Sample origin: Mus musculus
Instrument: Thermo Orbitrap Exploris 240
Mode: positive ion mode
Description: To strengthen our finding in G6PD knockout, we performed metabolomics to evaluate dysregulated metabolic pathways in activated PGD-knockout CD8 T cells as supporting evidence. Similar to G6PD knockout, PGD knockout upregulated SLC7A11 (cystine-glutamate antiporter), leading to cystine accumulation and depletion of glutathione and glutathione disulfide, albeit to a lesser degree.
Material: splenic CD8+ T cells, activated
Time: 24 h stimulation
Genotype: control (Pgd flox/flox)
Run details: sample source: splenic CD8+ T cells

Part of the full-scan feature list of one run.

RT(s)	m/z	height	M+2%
74	202.078	5.0e5	-
77	136.112	5.2e5	-
87	195.117	3.5e4	-
95	144.982	5.3e5	-
108	371.352	1.8e5	-
109	491.292	1.3e5	-
109	389.362	7.7e4	-
111	486.346	2.3e5	-
111	536.350	8.2e4	-
111	311.163	4.5e4	-
111	684.449	4.0e4	-
112	520.355	3.8e5	6
112	372.259	2.6e5	-
112	566.302	2.3e5	-
112	508.318	8.9e4	-
112	416.285	6.6e4	-
112	288.191	6.0e4	-
112	548.386	5.6e4	-
112	312.238	5.0e4	-
112	285.122	4.1e4	-
112	382.200	3.8e4	-
113	196.154	5.3e5	-
113	492.324	5.3e5	6
113	186.168	1.5e5	-
113	251.223	1.2e5	-
113	440.268	1.2e5	-
113	201.159	1.0e5	-
113	533.331	9.2e4	-
113	268.212	8.7e4	-
113	131.118	8.2e4	-
113	475.297	7.0e4	-
113	668.456	5.4e4	-
113	184.152	5.2e4	-
113	702.534	5.1e4	-
113	525.253	4.6e4	-
113	482.405	4.5e4	-
113	743.560	4.3e4	-
113	476.307	4.3e4	-
113	169.170	4.0e4	-
113	546.368	3.9e4	-
